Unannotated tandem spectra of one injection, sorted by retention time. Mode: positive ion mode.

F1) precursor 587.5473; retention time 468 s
(104.9587 5),
(172.9538 5),
(176.0420 3),
(186.9743 4),
(240.9494 2),
(519.2592 35),
(520.2591 12),
(585.4413 4),
(585.5292 2),
(587.5466 100)

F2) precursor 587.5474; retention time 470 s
(104.9580 4),
(158.9381 4),
(172.9536 4),
(175.0071 2),
(186.9705 4),
(519.2570 40),
(520.2611 11),
(521.2688 4),
(585.5257 3),
(587.5466 100)

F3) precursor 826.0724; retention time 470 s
(686.4415 24),
(811.0601 39),
(811.3083 72),
(811.5623 63),
(811.8134 52),
(812.0641 37),
(812.3166 20),
(822.5681 15),
(823.3081 20),
(826.0748 100)

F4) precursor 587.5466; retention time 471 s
(104.9588 4),
(176.0413 3),
(186.9722 5),
(240.9464 3),
(254.9626 3),
(474.3045 5),
(519.2559 51),
(520.2629 15),
(521.2654 4),
(587.5457 100)

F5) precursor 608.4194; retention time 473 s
(104.9570 6),
(158.9375 3),
(172.9550 8),
(186.9709 6),
(204.9620 2),
(228.9630 3),
(240.9467 3),
(254.9620 8),
(605.5466 2),
(608.4200 100)

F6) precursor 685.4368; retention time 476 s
(104.9580 1),
(172.9555 1),
(186.9725 1),
(519.2567 1),
(647.3669 1),
(685.4367 100)

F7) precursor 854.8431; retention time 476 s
(811.0604 13),
(811.3118 27),
(811.5629 27),
(811.8090 19),
(836.8314 15),
(837.0836 12),
(840.3363 17),
(840.5818 20),
(840.8392 13),
(854.8427 100)

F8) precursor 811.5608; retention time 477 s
(240.9486 7),
(254.9704 5),
(435.2780 6),
(496.8305 5),
(532.0145 6),
(583.3868 4),
(670.9551 6),
(797.0395 6),
(808.5538 5),
(811.5609 100)

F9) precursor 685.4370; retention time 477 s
(104.9586 1),
(186.9711 1),
(519.2596 1),
(520.2574 1),
(685.4367 100)

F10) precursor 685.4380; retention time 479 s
(104.9586 1),
(172.9556 1),
(176.0420 1),
(214.9491 1),
(254.9655 1),
(519.2561 1),
(685.4371 100)

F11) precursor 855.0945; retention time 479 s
(811.0624 12),
(811.3058 23),
(811.5594 24),
(811.8152 15),
(836.8277 11),
(840.0856 8),
(840.3320 21),
(840.5858 16),
(840.8344 13),
(855.0936 100)

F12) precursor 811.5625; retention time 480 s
(80.9933 6),
(186.9742 6),
(254.9661 8),
(454.9514 6),
(474.3112 6),
(496.3208 9),
(583.3895 6),
(612.9177 7),
(758.0289 6),
(811.5652 100)

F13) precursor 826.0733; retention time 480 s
(686.4413 31),
(687.4457 16),
(811.0558 45),
(811.3110 57),
(811.5629 66),
(811.8155 52),
(812.0589 25),
(822.5704 16),
(823.0578 19),
(826.0758 100)

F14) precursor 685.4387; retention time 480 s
(172.9547 1),
(214.9471 1),
(519.2532 1),
(685.4388 100)

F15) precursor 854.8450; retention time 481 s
(811.0639 12),
(811.3220 12),
(811.5639 18),
(811.8165 14),
(840.0783 11),
(840.3366 14),
(840.5875 13),
(840.8310 14),
(851.5888 16),
(854.8445 100)

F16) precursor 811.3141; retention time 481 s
(254.9636 4),
(435.2785 4),
(438.2838 4),
(551.6943 4),
(554.3694 5),
(583.3906 4),
(612.4156 4),
(728.5152 4),
(809.4469 4),
(811.3124 100)

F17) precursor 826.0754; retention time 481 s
(254.9661 13),
(686.4415 24),
(811.0612 50),
(811.3101 77),
(811.5663 55),
(811.8130 38),
(812.0656 26),
(822.5740 22),
(823.3168 13),
(826.0729 100)

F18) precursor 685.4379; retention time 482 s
(158.9402 1),
(172.9572 1),
(186.9712 1),
(519.2590 1),
(683.4412 1),
(685.4380 100)

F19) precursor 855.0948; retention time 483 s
(811.0565 11),
(811.3112 23),
(811.5660 19),
(811.8135 13),
(840.3353 15),
(840.5856 20),
(840.8322 10),
(841.0905 9),
(851.5892 10),
(855.0966 100)

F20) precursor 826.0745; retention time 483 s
(686.4431 16),
(687.4406 11),
(811.0606 34),
(811.3116 67),
(811.5609 63),
(811.8155 35),
(812.0600 13),
(822.3210 9),
(822.5641 12),
(826.0742 100)

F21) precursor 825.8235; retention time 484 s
(686.4414 43),
(811.0649 38),
(811.3150 56),
(811.5654 78),
(811.8120 47),
(812.0614 20),
(822.3152 20),
(823.3276 12),
(823.5592 16),
(825.8266 100)

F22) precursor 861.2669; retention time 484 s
(825.8212 17),
(826.0758 11),
(826.3268 10),
(840.3375 24),
(840.5858 24),
(840.8377 13),
(841.5794 21),
(841.9150 18),
(842.2526 17),
(861.2662 100)

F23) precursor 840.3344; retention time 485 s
(825.5741 41),
(825.8263 71),
(826.0795 81),
(826.3185 45),
(826.5728 30),
(836.5818 34),
(836.8295 36),
(837.0788 48),
(837.5798 39),
(840.3375 100)

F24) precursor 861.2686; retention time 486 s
(825.5748 9),
(825.8251 16),
(826.3220 18),
(840.3282 13),
(840.5875 21),
(840.8299 21),
(841.5866 17),
(841.9148 17),
(842.2625 14),
(861.2672 100)

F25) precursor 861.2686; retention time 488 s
(811.8091 8),
(825.5748 10),
(825.8232 21),
(826.0735 16),
(840.5834 16),
(840.8290 14),
(841.5882 20),
(841.9196 18),
(842.2509 12),
(861.2674 100)

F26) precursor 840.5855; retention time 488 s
(811.3120 24),
(825.5702 34),
(825.8174 44),
(826.0766 47),
(826.3234 42),
(826.5781 27),
(836.8297 28),
(837.0781 36),
(837.3378 23),
(840.5856 100)

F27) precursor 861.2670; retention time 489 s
(825.8234 12),
(826.0697 12),
(826.3252 16),
(840.5870 24),
(840.8408 14),
(841.0911 8),
(841.5811 13),
(841.9150 16),
(842.2419 8),
(861.2662 100)

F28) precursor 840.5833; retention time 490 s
(811.3129 26),
(825.5699 29),
(825.8221 61),
(826.0724 73),
(826.3262 52),
(836.8290 40),
(837.0767 47),
(837.3282 34),
(837.5928 23),
(840.5844 100)

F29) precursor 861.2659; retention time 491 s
(811.3116 11),
(825.8302 15),
(826.0734 15),
(840.3354 12),
(840.5831 23),
(840.8409 13),
(841.5805 12),
(841.9120 12),
(859.3448 12),
(861.2643 100)

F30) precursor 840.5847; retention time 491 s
(687.4395 23),
(825.5701 29),
(825.8229 58),
(826.0709 85),
(826.3216 51),
(836.8299 47),
(837.0703 38),
(837.3301 38),
(837.5707 23),
(840.5855 100)

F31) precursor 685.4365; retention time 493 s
(685.4363 100)

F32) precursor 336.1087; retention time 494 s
(104.9589 35),
(120.9540 3),
(172.9553 4),
(186.9709 7),
(308.0722 4),
(336.1074 100)

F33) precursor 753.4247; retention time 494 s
(88.0757 9),
(685.4366 100),
(686.4398 44),
(687.4427 11)

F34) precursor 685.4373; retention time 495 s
(685.4368 100)

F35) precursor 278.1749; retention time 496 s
(91.0184 44),
(105.0358 54),
(117.0373 51),
(155.0596 33),
(191.0630 100),
(203.0635 35),
(205.0790 45),
(218.0890 57),
(233.1124 42),
(278.1755 37)

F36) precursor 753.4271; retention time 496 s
(88.0754 8),
(685.4359 100),
(686.4383 47),
(687.4413 12)

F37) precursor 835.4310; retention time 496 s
(685.4368 100),
(686.4399 50),
(687.4434 12)

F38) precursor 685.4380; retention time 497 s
(685.4375 100)

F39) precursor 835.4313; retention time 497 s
(685.4374 100),
(686.4423 53),
(687.4435 11)

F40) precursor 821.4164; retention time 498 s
(158.1273 9),
(685.4374 100),
(686.4401 49),
(687.4446 11)

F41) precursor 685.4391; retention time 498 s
(685.4389 100)

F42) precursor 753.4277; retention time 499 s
(88.0758 8),
(685.4387 100),
(686.4423 48),
(687.4442 12)

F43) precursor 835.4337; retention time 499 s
(685.4384 100),
(686.4426 56),
(687.4445 11)

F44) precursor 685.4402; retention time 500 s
(685.4398 100)

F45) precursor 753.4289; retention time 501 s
(88.0762 8),
(685.4385 100),
(686.4437 48),
(687.4442 12)

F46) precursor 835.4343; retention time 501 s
(685.4398 100),
(686.4424 55),
(687.4465 12)

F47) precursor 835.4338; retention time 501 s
(685.4393 100),
(686.4429 51),
(687.4464 10)

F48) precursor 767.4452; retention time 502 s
(102.0936 28),
(685.4385 100),
(686.4425 48),
(687.4444 13)

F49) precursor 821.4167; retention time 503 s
(158.1275 7),
(685.4388 100),
(686.4424 53),
(687.4468 12)

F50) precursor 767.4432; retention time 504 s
(102.0935 22),
(685.4375 100),
(686.4418 52),
(687.4456 12)

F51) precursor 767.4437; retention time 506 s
(102.0937 25),
(685.4375 100),
(686.4415 55),
(687.4454 14)

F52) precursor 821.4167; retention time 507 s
(158.1274 7),
(685.4388 100),
(686.4424 46),
(687.4462 13)

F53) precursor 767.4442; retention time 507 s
(102.0938 29),
(685.4383 100),
(686.4417 48),
(687.4430 10)

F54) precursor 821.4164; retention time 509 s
(158.1278 9),
(685.4386 100),
(686.4421 52),
(687.4462 12)

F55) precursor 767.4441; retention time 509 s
(102.0941 30),
(685.4388 100),
(686.4410 52),
(687.4455 10)

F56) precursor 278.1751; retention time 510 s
(91.0188 42),
(105.0365 51),
(117.0377 49),
(155.0591 34),
(191.0635 100),
(203.0640 37),
(205.0785 46),
(218.0891 56),
(233.1138 58),
(278.1755 29)

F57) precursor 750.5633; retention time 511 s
(88.0761 13),
(685.4377 100),
(686.4427 33),
(687.4476 6)

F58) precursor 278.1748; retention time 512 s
(91.0191 56),
(105.0363 49),
(117.0373 42),
(155.0585 28),
(179.0597 30),
(191.0629 100),
(204.0709 33),
(205.0796 51),
(218.0897 52),
(233.1131 58)

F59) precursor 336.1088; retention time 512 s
(90.9399 5),
(104.9595 39),
(176.0400 4),
(186.9717 20),
(308.0793 12),
(336.1088 100)

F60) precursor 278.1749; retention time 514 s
(91.0175 35),
(105.0364 46),
(117.0381 61),
(191.0618 100),
(192.0695 25),
(203.0650 29),
(204.0708 27),
(205.0804 41),
(218.0879 72),
(233.1126 64)

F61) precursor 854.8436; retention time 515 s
(811.0609 11),
(811.3163 13),
(811.5638 14),
(811.8116 10),
(836.8235 8),
(840.0809 8),
(840.3287 9),
(840.5851 9),
(851.5828 9),
(854.8453 100)

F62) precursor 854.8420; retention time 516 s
(811.0588 12),
(811.3076 15),
(811.5609 20),
(811.8102 20),
(836.8301 8),
(837.0720 8),
(840.0890 8),
(840.3313 14),
(840.5811 10),
(854.8425 100)

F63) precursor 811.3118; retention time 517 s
(254.9631 5),
(473.9718 5),
(493.3243 6),
(493.6603 6),
(670.4650 7),
(728.5025 10),
(757.5154 5),
(808.5507 7),
(809.4454 6),
(811.3098 100)

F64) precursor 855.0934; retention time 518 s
(811.0599 12),
(811.3098 21),
(811.5618 26),
(811.8170 13),
(836.8261 9),
(840.3281 13),
(840.5858 17),
(840.8348 11),
(851.5919 11),
(855.0935 100)

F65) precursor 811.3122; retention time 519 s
(313.1832 5),
(409.2611 9),
(416.2767 4),
(493.3278 5),
(728.5013 6),
(729.0026 5),
(757.5109 5),
(808.5499 7),
(809.4367 7),
(811.3118 100)

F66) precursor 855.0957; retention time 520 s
(811.0616 10),
(811.3122 19),
(811.5646 16),
(811.8173 12),
(812.0635 7),
(840.3392 14),
(840.5886 13),
(840.8331 8),
(851.5878 7),
(855.0953 100)

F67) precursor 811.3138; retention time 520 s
(254.9634 6),
(380.2433 7),
(409.7628 5),
(415.9332 6),
(454.9710 6),
(493.6593 5),
(670.4509 4),
(757.5302 5),
(808.5566 4),
(811.3128 100)

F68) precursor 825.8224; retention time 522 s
(685.4335 9),
(686.4415 38),
(687.4407 13),
(811.0604 15),
(811.3158 30),
(811.5654 32),
(811.8165 20),
(812.0661 11),
(822.5684 8),
(825.8239 100)

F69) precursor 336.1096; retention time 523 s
(90.9421 6),
(104.9579 52),
(172.9583 6),
(184.9554 5),
(186.9714 8),
(189.0239 4),
(254.9653 6),
(308.0730 9),
(336.1092 100)

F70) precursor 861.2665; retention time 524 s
(811.5557 5),
(825.5706 11),
(825.8176 7),
(826.0786 9),
(826.3289 6),
(840.3377 13),
(840.5957 15),
(840.8331 10),
(859.0858 5),
(861.2664 100)

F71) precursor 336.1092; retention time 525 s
(104.9582 36),
(186.9719 13),
(308.0773 6),
(336.1083 100)

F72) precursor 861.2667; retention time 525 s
(438.2831 8),
(825.5684 9),
(825.8316 7),
(826.0734 16),
(826.3255 10),
(840.3384 11),
(840.5840 11),
(840.8424 15),
(841.0849 8),
(861.2652 100)

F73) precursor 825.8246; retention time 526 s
(686.4417 33),
(687.4418 14),
(811.0608 32),
(811.3123 37),
(811.5618 34),
(811.8171 23),
(812.0674 12),
(822.5730 9),
(822.8219 10),
(825.8207 100)

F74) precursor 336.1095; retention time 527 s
(104.9596 30),
(176.0439 3),
(186.9711 6),
(308.0747 7),
(336.1090 100)

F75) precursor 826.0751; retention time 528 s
(473.9747 8),
(686.4412 25),
(687.4546 8),
(811.0651 17),
(811.3102 32),
(811.5668 42),
(811.8188 34),
(812.0655 18),
(822.5679 12),
(826.0738 100)

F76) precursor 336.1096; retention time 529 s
(90.9419 5),
(104.9592 39),
(172.9554 8),
(176.0399 6),
(308.0750 8),
(336.1109 100)

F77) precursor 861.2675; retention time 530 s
(811.5627 10),
(825.8135 12),
(826.0809 13),
(826.3228 13),
(826.5792 11),
(840.3249 14),
(840.5793 19),
(840.8367 11),
(841.0820 11),
(861.2671 100)

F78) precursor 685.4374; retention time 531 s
(685.4368 100)

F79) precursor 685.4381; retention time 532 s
(685.4385 100)

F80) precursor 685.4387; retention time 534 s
(685.4375 100)

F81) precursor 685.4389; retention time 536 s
(685.4391 100)

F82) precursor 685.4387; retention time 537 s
(685.4379 100)

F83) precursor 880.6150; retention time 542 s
(825.8220 12),
(840.0898 8),
(840.3364 10),
(840.5877 17),
(840.8383 10),
(860.9349 8),
(861.2693 14),
(865.6005 10),
(869.3546 11),
(880.6117 100)

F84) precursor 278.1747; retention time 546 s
(105.0357 74),
(117.0380 63),
(155.0588 59),
(179.0614 48),
(191.0622 100),
(203.0623 53),
(204.0703 46),
(205.0791 55),
(218.0868 71),
(233.1135 72)

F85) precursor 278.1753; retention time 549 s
(91.0182 44),
(105.0359 59),
(117.0384 75),
(178.0537 56),
(179.0608 48),
(191.0629 100),
(205.0798 47),
(218.0891 65),
(233.1134 76),
(278.1753 41)

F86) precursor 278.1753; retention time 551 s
(91.0183 52),
(105.0369 47),
(117.0387 61),
(155.0582 57),
(179.0603 46),
(191.0620 100),
(204.0710 42),
(205.0794 60),
(218.0883 64),
(233.1122 64)

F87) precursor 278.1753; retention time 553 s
(91.0190 48),
(105.0365 48),
(117.0378 82),
(155.0589 37),
(178.0535 41),
(191.0629 100),
(204.0710 44),
(205.0798 63),
(218.0893 91),
(233.1128 70)

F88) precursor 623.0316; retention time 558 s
(200.9306 17),
(214.9456 26),
(228.9644 21),
(393.9630 22),
(455.9821 17),
(475.9887 16),
(477.9847 25),
(540.0032 100),
(558.0131 29),
(623.0317 61)

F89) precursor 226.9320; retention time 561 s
(64.9378 5),
(90.9407 100),
(124.0572 12),
(148.0567 5),
(158.9368 6)

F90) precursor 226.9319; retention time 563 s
(90.9408 100),
(107.0257 5),
(124.0568 18),
(149.0548 6)

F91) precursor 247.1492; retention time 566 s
(83.0240 8),
(107.0269 12),
(120.0509 4),
(124.0565 100),
(148.0599 26),
(165.0869 9)

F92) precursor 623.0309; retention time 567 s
(331.9401 14),
(393.9613 22),
(413.9683 16),
(415.9635 15),
(455.9833 19),
(475.9873 23),
(477.9831 35),
(540.0025 100),
(558.0147 32),
(623.0303 77)

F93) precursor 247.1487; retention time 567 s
(83.0233 5),
(98.0255 4),
(107.0280 13),
(124.0562 100),
(148.0586 21),
(149.0606 4),
(165.0899 8)

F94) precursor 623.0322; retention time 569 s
(331.9406 14),
(393.9620 23),
(413.9703 16),
(415.9650 15),
(455.9810 18),
(475.9894 23),
(477.9857 35),
(540.0032 100),
(558.0144 29),
(623.0316 70)

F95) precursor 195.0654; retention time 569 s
(70.9180 15),
(72.8978 37),
(90.9116 14),
(114.9152 13),
(132.9286 100),
(138.0368 18),
(142.9253 29),
(150.9414 84),
(155.9471 17),
(168.9542 12)

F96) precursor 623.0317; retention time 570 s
(331.9424 12),
(393.9622 21),
(413.9689 14),
(415.9641 13),
(455.9812 18),
(475.9879 22),
(477.9833 38),
(540.0027 100),
(558.0143 31),
(623.0314 75)

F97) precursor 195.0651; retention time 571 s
(70.9185 18),
(72.8978 28),
(90.9123 9),
(114.9157 14),
(130.9331 9),
(132.9286 100),
(138.0375 19),
(142.9253 26),
(150.9416 83),
(155.9477 12)

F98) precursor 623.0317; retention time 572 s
(331.9419 15),
(393.9623 26),
(413.9694 14),
(415.9653 15),
(455.9807 19),
(475.9887 24),
(477.9845 39),
(540.0027 100),
(558.0143 35),
(623.0310 88)

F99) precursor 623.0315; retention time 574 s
(331.9416 15),
(393.9621 23),
(413.9683 16),
(415.9647 14),
(455.9805 19),
(475.9889 22),
(477.9837 41),
(540.0034 100),
(558.0142 30),
(623.0309 88)

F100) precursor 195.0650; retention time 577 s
(70.9180 16),
(72.8976 28),
(110.0390 17),
(114.9151 11),
(132.9285 100),
(138.0371 67),
(142.9253 23),
(150.9411 73),
(155.9468 13),
(195.0651 13)

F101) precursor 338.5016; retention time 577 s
(70.0251 30),
(84.0435 26),
(98.9401 45),
(110.0386 89),
(116.9540 26),
(129.0718 30),
(147.0867 33),
(256.9484 46),
(274.9586 67),
(292.9706 100)

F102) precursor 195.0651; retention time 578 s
(70.9183 22),
(72.8979 45),
(110.0385 30),
(123.0122 17),
(132.9285 100),
(138.0372 82),
(142.9251 30),
(150.9416 87),
(155.9473 16),
(195.0642 19)

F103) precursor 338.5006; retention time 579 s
(84.0438 20),
(98.9413 54),
(110.0388 92),
(120.0505 19),
(129.0709 27),
(147.0845 26),
(244.1467 48),
(256.9473 35),
(274.9595 61),
(292.9708 100)

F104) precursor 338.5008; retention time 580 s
(84.0432 17),
(98.9402 25),
(110.0383 100),
(120.0486 20),
(129.0718 22),
(147.0852 22),
(244.1467 52),
(256.9473 34),
(274.9598 47),
(292.9713 65)

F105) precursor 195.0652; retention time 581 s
(70.9183 14),
(72.8981 23),
(90.9116 9),
(110.0381 34),
(123.0117 15),
(132.9283 62),
(138.0370 100),
(142.9247 16),
(150.9412 59),
(195.0647 20)

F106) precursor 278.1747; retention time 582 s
(91.0183 32),
(98.9403 42),
(105.0361 39),
(117.0374 68),
(179.0620 31),
(191.0614 100),
(205.0803 44),
(218.0891 74),
(233.1133 55),
(278.1733 28)

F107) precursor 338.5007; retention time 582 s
(70.0257 23),
(98.9406 38),
(110.0384 100),
(129.0722 28),
(147.0858 21),
(217.1147 18),
(244.1491 45),
(256.9483 30),
(274.9584 38),
(292.9713 55)

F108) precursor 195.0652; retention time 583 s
(70.9187 10),
(72.8977 20),
(83.0229 15),
(110.0383 45),
(123.0120 22),
(132.9285 56),
(138.0373 100),
(142.9254 16),
(150.9418 41),
(195.0656 26)

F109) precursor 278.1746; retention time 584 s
(91.0189 44),
(98.9406 42),
(105.0356 37),
(117.0385 79),
(155.0578 31),
(178.0540 39),
(191.0620 100),
(205.0792 53),
(218.0878 65),
(233.1139 62)

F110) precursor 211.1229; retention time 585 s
(70.0260 56),
(83.0221 17),
(93.0101 16),
(98.0252 34),
(110.0388 100),
(114.0593 12),
(138.0986 24),
(150.9415 21),
(154.0471 38),
(211.1225 16)

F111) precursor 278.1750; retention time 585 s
(91.0184 64),
(98.9403 59),
(105.0360 60),
(117.0379 76),
(191.0623 100),
(203.0639 43),
(204.0722 43),
(205.0792 70),
(218.0867 65),
(233.1135 70)

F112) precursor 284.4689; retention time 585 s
(98.9406 16),
(110.0380 100),
(129.0724 11),
(156.0501 48),
(162.0765 12),
(207.1033 11),
(211.0979 56),
(228.1245 11),
(231.1051 17),
(235.0998 39)

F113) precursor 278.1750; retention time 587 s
(91.0186 43),
(98.9408 40),
(117.0386 51),
(179.0593 39),
(191.0619 100),
(203.0637 43),
(204.0713 36),
(205.0785 39),
(218.0880 83),
(233.1142 63)

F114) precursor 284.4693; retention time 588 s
(70.0252 14),
(93.0092 10),
(110.0383 100),
(156.0508 37),
(162.0783 10),
(166.0356 10),
(211.0977 51),
(228.1255 12),
(231.1054 21),
(235.1006 34)

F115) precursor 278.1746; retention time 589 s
(91.0186 55),
(105.0363 45),
(117.0383 65),
(155.0590 55),
(191.0621 100),
(192.0692 41),
(204.0712 38),
(205.0796 75),
(218.0886 71),
(233.1123 65)

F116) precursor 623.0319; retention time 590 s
(331.9415 14),
(393.9626 27),
(413.9690 19),
(415.9654 14),
(455.9822 23),
(475.9890 27),
(477.9845 42),
(540.0033 100),
(558.0143 33),
(623.0316 78)

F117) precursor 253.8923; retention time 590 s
(70.0256 37),
(84.0450 18),
(98.9402 21),
(110.0385 100),
(112.0534 19),
(132.9285 20),
(150.9412 20),
(156.0500 39),
(173.9601 24),
(231.1046 28)

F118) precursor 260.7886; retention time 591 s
(70.0252 17),
(98.9410 100),
(110.0385 64),
(116.9534 34),
(130.9702 10),
(134.9674 16),
(156.0501 28),
(162.0775 16),
(207.1030 8),
(235.1004 17)

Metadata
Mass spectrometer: impact HD
Study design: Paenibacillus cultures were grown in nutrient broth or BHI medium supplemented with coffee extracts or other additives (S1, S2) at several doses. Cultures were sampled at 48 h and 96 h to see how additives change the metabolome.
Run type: pooled QC
Study: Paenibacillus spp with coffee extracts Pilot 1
